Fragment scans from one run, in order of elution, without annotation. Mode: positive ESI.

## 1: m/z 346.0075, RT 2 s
97.0689: 28
99.0972: 11
99.9706: 11
111.1070: 20
112.1006: 52
113.1227: 14
244.0060: 11
258.0386: 26
259.0348: 11
280.8435: 13
300.0210: 13
302.0128: 100
303.0307: 19
320.0308: 11

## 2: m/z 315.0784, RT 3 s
226.0040: 100

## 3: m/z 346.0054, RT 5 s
97.0751: 8
111.0895: 13
112.0973: 73
114.1093: 9
115.9428: 11
116.9426: 12
124.9453: 9
130.9571: 9
145.9863: 11
258.0355: 32
261.0451: 9
302.0231: 100
303.0222: 16
328.0837: 10

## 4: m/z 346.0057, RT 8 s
97.0708: 25
98.0771: 20
98.9381: 9
111.0903: 51
112.0955: 86
113.1046: 17
117.9430: 10
131.0001: 18
229.9963: 10
256.0403: 11
258.0291: 60
288.9755: 9
300.0275: 9
302.0231: 100

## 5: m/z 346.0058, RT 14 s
95.0471: 15
97.0715: 40
99.0836: 13
102.9644: 15
111.0889: 60
112.0942: 29
116.9798: 16
117.9503: 15
144.9604: 13
258.0265: 38
259.0366: 15
302.0151: 100
303.0215: 31
305.9647: 10

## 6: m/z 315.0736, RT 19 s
116.9821: 100
133.0250: 92
273.2637: 96

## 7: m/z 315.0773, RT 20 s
219.4400: 100

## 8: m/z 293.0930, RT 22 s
101.0403: 28
114.0497: 95
132.0656: 100
132.9502: 13
134.0788: 20
160.0691: 34
265.7763: 17

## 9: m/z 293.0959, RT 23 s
109.1037: 17
113.0911: 36
114.0536: 90
115.9553: 30
116.0622: 20
132.0643: 100
279.2798: 9
293.0927: 96

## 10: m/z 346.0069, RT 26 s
97.0702: 42
98.0683: 13
99.0863: 15
99.9155: 13
111.0891: 26
112.0965: 100
113.1022: 26
131.0159: 12
230.0380: 16
256.0128: 17
258.0313: 46
300.0150: 12
302.0152: 98
303.0164: 11

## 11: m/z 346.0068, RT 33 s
97.0685: 12
99.9719: 14
101.9576: 14
102.9447: 12
111.1107: 17
112.0967: 62
114.9657: 12
128.9802: 15
145.9849: 19
158.9948: 13
257.0441: 13
258.0292: 44
302.0229: 100
303.0185: 16

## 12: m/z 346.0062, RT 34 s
95.0503: 13
97.0809: 11
98.0779: 20
109.0607: 10
112.0925: 100
131.9666: 12
138.0053: 10
258.0340: 18
282.9090: 10
302.0188: 79
302.1890: 12
303.0240: 23
304.0285: 16
346.0075: 28

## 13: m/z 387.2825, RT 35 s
97.0605: 37
107.0802: 14
109.0621: 100
119.0778: 25
253.2012: 26
265.9714: 14
289.2250: 17
295.2061: 17
300.8413: 20
304.7660: 6
311.0430: 20
339.9284: 18
362.8393: 17
370.2889: 17

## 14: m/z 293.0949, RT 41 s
80.1154: 40
101.0331: 40
102.0508: 46
104.0593: 28
114.0486: 99
132.0622: 100
245.9634: 39
252.0811: 9
255.7113: 14

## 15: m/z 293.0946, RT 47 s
102.0528: 38
115.0721: 41
132.0588: 100
148.9170: 16
160.0543: 28
172.1141: 10

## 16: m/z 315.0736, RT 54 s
117.0596: 100
148.0065: 33
216.1940: 23
275.1734: 79

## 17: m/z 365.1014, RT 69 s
104.9881: 87
134.1499: 56
188.9153: 67
283.2178: 33
284.8665: 54
299.0183: 56
305.0644: 71
306.1975: 62
316.8506: 67
316.9389: 94
337.1883: 100
338.9820: 58
345.0953: 75
362.7943: 52

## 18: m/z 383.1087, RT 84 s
112.8948: 100
114.8797: 34
134.8923: 27
203.0356: 20
259.0000: 20
265.0211: 20
267.0780: 35
271.9594: 28
279.9427: 24
293.1345: 24
329.6713: 38
336.9579: 39
364.0741: 25
381.0305: 34

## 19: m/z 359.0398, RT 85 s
104.9868: 11
110.0618: 14
112.8987: 36
114.1194: 13
130.9953: 15
258.1219: 12
269.0459: 100
270.0579: 21
297.8908: 13
315.0413: 27
317.0266: 13
321.0346: 13
341.0458: 12
357.1045: 14

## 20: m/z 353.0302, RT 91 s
98.9162: 2
98.9643: 1
100.9736: 1
135.0004: 1
143.0906: 1
164.9460: 1
263.0549: 2
293.0166: 1
295.0193: 2
309.0426: 3
329.3169: 1
335.0155: 1
351.2371: 1
353.0333: 100

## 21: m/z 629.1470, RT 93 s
279.0558: 6
315.0817: 11
337.0625: 100
338.0663: 13

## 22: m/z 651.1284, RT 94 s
269.0475: 6
301.0370: 5
315.0786: 100
316.0840: 8
359.0436: 41
360.0464: 5
651.1278: 24

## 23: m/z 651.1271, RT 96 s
269.0511: 18
301.0407: 11
315.0817: 100
316.0855: 17
317.0936: 5
337.0605: 7
359.0438: 82
360.0384: 8
651.1287: 32

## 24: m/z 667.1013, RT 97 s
315.0773: 44
316.0849: 10
325.1064: 4
331.0583: 21
353.0324: 6
359.0666: 4
375.0170: 100
376.0169: 10
377.0328: 4
396.9677: 4

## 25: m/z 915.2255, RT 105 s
293.1183: 12
315.0850: 35
331.0511: 62
332.0644: 23
333.0523: 100
359.0411: 15
413.9889: 11
623.1255: 10
624.2625: 11
625.1225: 13
645.1183: 9
665.9767: 7
669.7803: 7
683.0869: 9

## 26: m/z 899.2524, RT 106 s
151.0439: 9
294.0781: 6
315.0804: 100
316.0933: 38
317.0775: 22
331.0598: 7
412.9725: 8
538.1286: 6
538.9668: 9
608.1520: 9
608.9246: 7
609.1482: 10
707.0131: 8
766.3103: 6

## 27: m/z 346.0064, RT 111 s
97.0704: 23
98.9745: 23
99.9434: 24
109.9628: 23
112.0947: 61
114.1052: 24
136.0063: 24
149.9966: 25
172.0321: 28
258.0270: 26
259.0375: 45
284.0236: 26
302.0182: 100
346.0051: 42

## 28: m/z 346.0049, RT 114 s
95.0526: 14
97.0705: 14
111.0904: 20
112.0952: 100
119.9813: 10
176.0122: 14
215.0825: 10
217.0237: 8
258.0354: 18
259.0266: 11
300.9963: 11
302.0214: 91
303.1520: 13
344.1005: 8

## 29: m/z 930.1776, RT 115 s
293.1010: 100
294.1071: 40
295.1052: 26
305.0302: 24
315.0868: 37
331.0419: 16
339.0880: 20
348.0755: 19
349.0110: 28
406.1780: 21
509.8304: 30
639.1299: 19
641.1119: 71
652.1658: 17

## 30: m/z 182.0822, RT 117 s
91.0484: 93
92.0533: 14
93.0503: 16
95.0437: 44
97.9718: 13
107.0443: 100
108.0486: 14
119.0510: 44
120.0479: 8
123.0429: 61
124.0513: 9
129.0531: 11
136.0712: 87
147.0390: 19

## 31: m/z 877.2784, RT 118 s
140.1525: 19
256.9184: 34
293.0980: 100
294.1135: 25
295.0909: 26
353.0055: 8
428.7333: 27
434.1868: 8
683.0734: 22

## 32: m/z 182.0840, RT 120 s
91.0496: 83
92.0519: 20
95.0464: 31
103.0551: 7
104.0598: 7
107.0472: 100
108.0512: 17
109.0629: 11
118.0645: 6
119.0466: 92
120.0416: 8
123.0438: 77
136.0735: 60
137.0894: 12

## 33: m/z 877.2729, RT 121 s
160.0521: 6
293.0986: 100
294.0975: 15
370.2435: 5
457.4636: 11
727.1078: 8

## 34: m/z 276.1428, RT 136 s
103.0507: 29
105.0319: 30
115.0487: 46
116.0643: 58
126.0158: 33
138.0483: 50
143.0770: 100

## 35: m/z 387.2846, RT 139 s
97.0591: 28
109.0704: 28
110.0594: 13
123.0780: 13
161.1358: 9
191.0356: 14
271.2029: 10
319.9316: 2
322.6910: 5
322.7787: 3
351.2563: 12
369.2518: 14
385.1836: 11
387.2819: 100

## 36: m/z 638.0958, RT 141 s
114.0598: 4
132.0605: 10
160.0670: 4
293.1004: 100
294.1001: 13
347.0271: 4

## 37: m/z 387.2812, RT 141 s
97.0614: 77
105.0735: 16
107.0802: 27
109.0662: 100
116.0081: 57
123.0902: 48
188.1420: 41
207.1306: 6
269.1224: 50
289.2374: 26
338.2584: 11

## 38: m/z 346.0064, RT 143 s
91.9277: 6
97.0706: 8
98.0662: 6
99.0847: 13
99.9761: 6
111.0926: 23
112.0946: 57
113.1049: 7
135.9697: 6
136.0868: 6
256.0941: 6
258.0397: 16
302.0194: 100
303.0203: 43

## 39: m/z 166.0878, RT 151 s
91.0495: 13
102.0473: 14
103.0520: 99
104.0568: 11
107.0516: 5
120.0786: 100
121.0795: 24

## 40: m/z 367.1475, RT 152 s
100.0698: 21
121.1022: 18
129.0653: 42
144.0768: 32
230.0635: 21
271.1017: 19
276.1231: 53
283.1532: 19
309.2755: 20
314.0993: 30
324.0173: 22
332.1185: 52
350.1336: 100
367.1471: 59

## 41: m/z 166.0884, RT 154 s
91.0492: 9
102.0481: 7
103.0516: 70
104.0585: 5
120.0799: 100
121.0804: 18

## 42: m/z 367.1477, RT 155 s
91.0495: 26
96.0359: 31
130.0561: 38
144.1216: 24
158.0701: 25
183.1205: 24
257.0955: 27
271.1286: 25
276.1208: 41
314.1063: 56
315.0915: 27
332.1237: 100
349.1357: 36
350.1314: 94

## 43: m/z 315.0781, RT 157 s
97.0588: 2
100.0195: 2
102.0119: 5
105.0230: 3
107.0663: 2
122.0138: 3
122.0945: 2
138.9629: 2
143.1149: 2
174.0688: 2
289.0724: 3
291.1257: 4
296.1737: 2
315.0816: 100

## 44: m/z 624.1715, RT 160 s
100.0198: 7
114.0418: 7
122.0556: 7
331.0539: 10
362.0851: 28
363.0879: 9
580.1929: 100
581.2010: 25
582.1879: 26
583.1987: 5

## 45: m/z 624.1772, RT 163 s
100.0204: 8
102.0302: 5
114.0323: 5
122.0579: 12
123.0616: 5
331.0495: 17
362.0782: 17
363.0845: 13
364.0718: 5
580.1872: 100
580.3958: 5
581.1874: 21
582.1951: 14
583.1805: 6

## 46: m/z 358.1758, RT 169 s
91.0560: 22
93.0499: 22
98.0082: 25
100.0164: 20
102.0123: 25
110.0819: 22
113.0307: 20
122.0933: 34
126.0277: 20
147.0591: 25
174.9524: 100
304.9480: 22
341.1598: 21
358.1790: 84

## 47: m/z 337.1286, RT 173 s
95.0501: 32
96.0384: 22
98.0002: 29
100.0170: 25
103.0271: 27
104.0408: 23
106.0664: 100
113.0736: 23
114.0410: 23
122.0635: 24
269.0848: 25
307.0948: 25
308.0842: 25
313.9816: 32

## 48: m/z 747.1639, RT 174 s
96.0749: 6
102.0363: 11
140.0662: 6
358.1810: 100
359.1821: 26
360.1783: 5
402.1643: 5
412.1019: 7
703.1899: 15
704.1996: 9
747.1674: 17

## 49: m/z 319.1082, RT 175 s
94.0631: 35
99.0196: 29
100.0202: 61
101.0667: 33
102.0158: 30
108.0821: 33
111.0182: 26
112.0201: 32
122.0612: 28
127.0041: 28
162.0248: 30
269.9855: 27
288.0098: 65
317.0481: 100

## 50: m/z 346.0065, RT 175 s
97.0736: 50
102.9412: 8
111.0878: 33
112.0947: 51
130.9650: 10
132.9728: 11
140.9894: 8
143.9982: 8
145.9961: 8
212.0269: 9
258.0327: 31
302.0220: 100
303.0376: 13
304.0400: 8

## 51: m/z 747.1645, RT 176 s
96.0780: 11
358.1790: 100
359.1851: 13
703.1877: 21
704.1789: 7
705.1850: 8
747.1587: 7

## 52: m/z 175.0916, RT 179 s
67.9901: 13
91.0513: 24
101.0344: 16
102.0382: 100
168.9720: 8

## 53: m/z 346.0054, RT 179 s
94.0627: 13
99.0851: 37
99.9664: 11
111.0900: 10
112.1035: 100
113.0281: 14
114.0503: 13
127.9829: 13
171.0113: 11
187.0425: 10
258.0223: 19
300.0326: 15
302.0239: 100
303.0168: 33

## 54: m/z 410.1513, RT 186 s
106.0677: 44
113.0273: 42
113.0930: 15
122.0910: 22
250.0840: 55
273.1095: 36
332.0363: 32
348.3548: 8
355.6622: 23
358.1821: 100
373.1193: 48
406.9951: 6

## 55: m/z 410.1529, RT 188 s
95.0586: 15
97.0571: 15
132.0440: 14
141.0792: 15
147.1007: 18
206.0380: 6
287.0477: 14
292.1039: 12
298.2217: 13
313.1316: 14
359.2321: 25
410.1576: 100

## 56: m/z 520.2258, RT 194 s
85.1223: 21
98.0817: 24
122.0437: 28
144.9516: 25
267.0931: 38
346.0188: 40
349.0228: 24
358.0188: 27
358.1853: 100
380.1715: 19
387.8696: 27
412.0474: 19
430.9657: 20
520.2227: 32

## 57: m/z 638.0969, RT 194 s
114.0504: 14
132.0643: 10
293.1009: 100
294.1040: 15
309.7003: 7
358.1738: 4

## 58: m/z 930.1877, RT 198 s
241.1726: 15
293.0863: 100
347.0002: 36
349.0143: 26
498.9931: 15
635.7134: 9
639.0795: 25
639.2337: 20
640.1095: 86
641.1086: 37
643.8862: 15
769.4740: 17
816.1413: 14
825.0042: 22

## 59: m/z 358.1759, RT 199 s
96.0738: 25
99.0060: 16
102.1294: 19
107.0685: 41
108.0536: 32
110.0844: 34
122.0557: 76
126.0340: 37
140.1383: 36
188.7730: 14
216.1240: 15
293.9014: 20
340.1722: 34
358.1740: 100

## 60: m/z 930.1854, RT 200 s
290.0960: 27
293.0979: 100
294.1319: 44
295.0887: 12
349.1199: 27
428.2404: 11
509.9346: 10
539.6563: 10
591.2304: 16
638.1075: 16
639.0892: 36
640.1047: 20
640.8412: 16
643.6922: 17

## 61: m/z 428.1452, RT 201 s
94.0689: 18
98.9773: 12
108.0544: 21
113.0558: 18
114.0371: 16
121.0812: 14
275.0953: 13
288.0549: 33
289.0563: 13
332.0477: 24
337.0988: 20
365.0770: 30
384.1511: 17
428.1456: 100

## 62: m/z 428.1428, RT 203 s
100.0162: 26
109.0989: 21
112.0307: 37
195.0365: 19
270.0306: 24
288.0517: 100
318.0170: 19
321.0810: 29
331.0364: 21
365.0777: 37
366.0886: 16
367.0832: 30
384.1496: 30
410.1427: 29

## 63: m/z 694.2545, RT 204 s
96.0751: 13
98.0543: 6
107.0865: 6
113.0976: 5
171.0598: 6
303.0305: 8
347.0432: 6
348.0145: 6
358.1805: 100
358.3104: 6
359.1773: 32
648.0287: 11
649.0303: 6
692.0127: 6

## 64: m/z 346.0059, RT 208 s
84.9548: 6
97.0717: 6
112.1002: 45
113.1023: 10
128.0018: 5
156.9963: 5
258.0353: 18
259.0236: 6
299.0609: 6
300.0244: 13
302.0230: 100
303.0190: 6
316.3529: 6
346.0084: 13

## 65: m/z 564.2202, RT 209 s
100.0187: 16
102.0354: 9
112.0195: 8
122.0547: 8
266.1063: 6
284.1092: 31
302.1225: 29
303.1279: 10
358.1772: 16
382.1468: 7
502.2325: 5
520.2305: 100
521.2390: 50
522.2230: 13

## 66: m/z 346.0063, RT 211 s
95.0549: 6
99.0888: 8
100.9481: 9
111.0866: 15
112.0990: 81
113.1024: 18
157.9872: 6
164.9746: 7
230.0213: 7
258.0294: 31
259.0562: 8
302.0217: 100
303.0322: 27
346.0029: 18

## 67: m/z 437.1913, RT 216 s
112.0895: 13
113.9054: 3
263.0043: 7
294.0981: 9
305.0715: 9
319.9698: 11
331.6869: 6
332.1206: 11
337.0524: 8
342.0207: 13
351.1720: 10
376.1759: 5
434.5110: 6
437.1958: 100

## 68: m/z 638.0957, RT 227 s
114.0507: 10
132.0638: 9
160.0631: 5
293.0979: 100
294.0977: 11
347.0264: 8

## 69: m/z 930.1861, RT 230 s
293.1065: 47
293.2698: 11
294.1273: 21
295.6785: 9
347.0280: 16
348.0142: 38
368.2644: 12
625.1956: 12
637.3478: 12
638.1104: 22
639.0936: 100
639.8389: 12
640.0899: 43
641.1211: 42

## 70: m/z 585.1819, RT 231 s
114.0557: 6
132.0618: 15
160.0745: 4
293.0985: 100
294.0997: 10
389.9605: 6

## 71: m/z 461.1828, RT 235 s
106.0746: 39
112.1113: 23
125.0418: 21
159.9658: 17
163.0069: 26
281.7168: 15
294.9167: 13
302.0257: 48
331.0311: 18
346.0065: 100
347.0093: 14
347.1021: 27
355.0930: 13
401.2021: 24

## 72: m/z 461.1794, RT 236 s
102.0453: 20
126.0004: 22
300.7432: 5
302.0306: 40
303.0092: 20
346.0077: 100
347.0059: 13

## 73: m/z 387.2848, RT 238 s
97.0613: 6
109.0562: 6
115.9948: 10
123.1037: 10
160.0524: 11
175.1456: 1
253.1835: 11
258.0288: 10
303.0104: 9
327.2524: 2
330.0140: 8
345.1894: 12
384.9614: 5
387.2878: 100

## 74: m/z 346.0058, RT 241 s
97.0731: 21
99.0851: 12
111.1040: 20
112.0998: 54
113.1097: 17
113.9596: 10
131.0006: 13
131.9898: 14
133.9959: 11
145.9931: 13
258.0287: 26
291.0719: 10
302.0204: 100
303.0282: 26

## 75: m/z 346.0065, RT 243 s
97.0691: 9
98.0749: 14
99.0816: 14
100.9533: 11
111.0899: 17
112.0969: 42
113.0987: 8
174.0097: 13
189.0279: 9
256.0282: 10
258.0361: 13
302.0188: 100
303.0224: 15
346.0099: 28

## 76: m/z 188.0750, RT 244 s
91.0494: 54
102.0513: 50
115.0525: 100
116.0447: 18
117.0590: 74
118.0445: 22
143.0627: 15
147.0642: 31

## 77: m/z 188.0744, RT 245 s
91.0559: 11
96.0793: 7
97.9499: 8
102.0510: 42
103.0464: 9
115.0526: 100
117.0532: 9
118.0685: 7
119.0625: 5
119.1460: 5
141.0458: 8
143.0763: 15
146.0587: 8
174.8314: 5

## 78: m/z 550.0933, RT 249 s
113.0956: 51
114.9678: 51
118.0587: 36
143.0682: 51
158.9959: 33
237.2128: 40
302.0213: 62
315.0742: 37
344.0037: 41
346.0252: 69
347.0186: 100
356.0078: 41
410.6908: 42
487.1007: 55

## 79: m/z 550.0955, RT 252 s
102.0297: 23
118.0707: 26
119.0692: 23
132.0845: 19
146.0680: 22
302.0243: 100
303.0220: 32
344.0115: 19
345.9984: 47
346.1562: 29
347.0257: 28
396.1069: 23
508.1911: 23
531.0428: 21

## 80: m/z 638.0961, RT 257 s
132.0609: 8
293.1003: 100
294.1070: 11
295.1107: 6
347.0195: 16
594.1992: 5
595.2251: 4

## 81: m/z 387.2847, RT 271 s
70.0413: 21
97.0590: 36
107.0810: 17
109.0605: 46
112.0935: 16
113.1171: 21
119.1163: 20
137.0957: 19
271.2108: 18
280.7908: 23
290.1165: 18
302.0222: 26
349.1027: 26
387.2820: 100

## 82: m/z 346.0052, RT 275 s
97.0684: 19
100.0739: 8
100.9611: 7
111.0857: 25
112.0993: 89
113.1019: 21
122.0708: 9
128.0068: 8
133.9844: 8
243.0054: 8
258.0218: 33
302.0207: 100
303.0335: 23
346.0088: 11

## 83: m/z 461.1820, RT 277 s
99.0201: 12
122.8399: 5
258.0636: 21
288.9461: 11
301.9426: 15
302.0189: 25
344.0098: 7
345.8137: 6
346.0054: 100
375.9943: 11
391.1111: 5
404.8500: 21
455.7105: 8

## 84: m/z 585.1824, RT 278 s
132.0605: 17
293.1004: 100
294.1098: 11
295.1058: 5
302.9681: 5
472.0262: 6

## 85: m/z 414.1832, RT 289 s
88.0683: 11
113.0292: 10
125.0414: 8
127.0203: 9
180.0201: 9
264.1138: 44
266.1219: 9
280.1662: 17
290.1121: 9
291.1170: 10
333.1027: 9
364.1932: 11
395.3709: 8
414.1833: 100

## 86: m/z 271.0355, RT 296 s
103.0369: 100
104.0438: 8
121.0811: 16
131.0711: 9
133.0834: 16
134.0876: 6

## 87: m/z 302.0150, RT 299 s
93.0568: 67
95.0819: 90
115.9496: 12
129.0523: 67
265.1239: 92
286.1336: 100
292.9133: 31

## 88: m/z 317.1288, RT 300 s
93.0506: 10
100.0149: 12
104.0282: 8
108.0805: 15
111.0215: 14
126.0719: 10
175.0963: 10
253.0444: 11
287.0978: 8
289.0644: 18
294.1008: 12
299.0188: 14
301.1492: 14
315.0833: 100

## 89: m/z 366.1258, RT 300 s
101.0697: 41
102.0294: 44
104.0480: 53
105.0594: 44
106.0682: 52
113.0191: 60
114.0627: 39
130.0567: 35
156.0462: 38
260.9836: 44
304.0335: 37
324.0161: 36
345.1019: 44
351.1062: 100

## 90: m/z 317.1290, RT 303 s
94.0583: 4
100.0164: 9
105.0610: 6
107.9937: 8
109.0907: 5
111.0358: 7
114.0318: 11
122.0646: 5
124.0199: 5
275.0545: 4
289.1043: 5
295.1162: 7
299.1185: 5
315.0824: 100

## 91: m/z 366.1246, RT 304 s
94.0620: 56
100.0207: 74
101.0655: 33
102.0325: 41
107.9936: 23
111.0361: 37
114.0373: 60
122.0608: 35
207.0563: 22
293.0966: 21
333.0831: 34
334.1246: 20
351.1106: 100
353.1160: 22

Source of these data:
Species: Homo sapiens
Acquired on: micrOTOF-Q II
Study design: Metabolomics and lipidomics of cells infected with SARS-CoV-2 to find biomarkers of the inflammatory condition.
Method: HPLC-MS, micrOTOF-Q II
Title: Study on the metabolomics and lipidomics approach of cells infected by SARS-CoV-2 virus (Brazil)
Keywords: mass spectrometry, metabolomics, lipidomics, SARS-CoV-2
